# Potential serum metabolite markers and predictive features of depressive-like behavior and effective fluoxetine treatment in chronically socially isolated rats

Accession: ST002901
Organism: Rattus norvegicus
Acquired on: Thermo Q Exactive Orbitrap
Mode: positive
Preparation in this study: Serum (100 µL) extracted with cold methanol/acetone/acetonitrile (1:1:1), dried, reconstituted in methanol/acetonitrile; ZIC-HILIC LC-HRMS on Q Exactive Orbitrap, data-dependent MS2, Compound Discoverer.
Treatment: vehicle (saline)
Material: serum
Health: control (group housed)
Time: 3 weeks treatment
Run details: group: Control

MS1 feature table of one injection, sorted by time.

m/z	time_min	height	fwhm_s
141.113	25.14	2.6e5	54
376.320	25.14	2.0e4	180
96.057	25.14	2.0e4	70
109.521	25.19	2.3e4	57
84.057	25.42	4.0e5	17
162.076	25.42	5.9e4	57
132.102	25.47	6.1e5	24
116.070	25.47	5.6e5	101
61.029	25.47	1.3e5	111
81.042	25.47	4.0e4	110
520.508	25.59	3.4e4	113
216.922	25.59	2.9e4	34
84.081	25.64	7.1e5	57
84.057	25.64	4.7e5	27
88.039	25.64	2.9e5	13
67.042	25.64	1.5e5	77
83.080	25.64	3.8e4	13
137.000	25.64	2.5e4	13
225.015	25.64	2.1e4	27
97.968	25.64	1.9e4	97
83.070	25.70	4.5e4	30
133.063	25.70	2.6e4	57
60.045	25.98	1.8e5	24
123.085	26.09	1.5e6	20
104.107	26.09	1.4e6	34
130.086	26.09	3.2e5	74
125.015	26.09	2.3e5	54
155.118	26.09	5.8e4	97
83.040	26.09	4.8e4	47
496.339	26.09	2.1e4	47
64.016	26.15	7.2e5	40
79.029	26.15	2.9e5	266
83.080	26.15	4.3e4	14
83.081	26.32	4.9e4	40
104.107	26.43	1.5e6	47
123.085	26.43	1.3e6	50
118.086	26.43	9.7e5	60
88.076	26.43	8.6e5	43
84.081	26.43	6.3e5	47
84.057	26.43	5.3e5	27
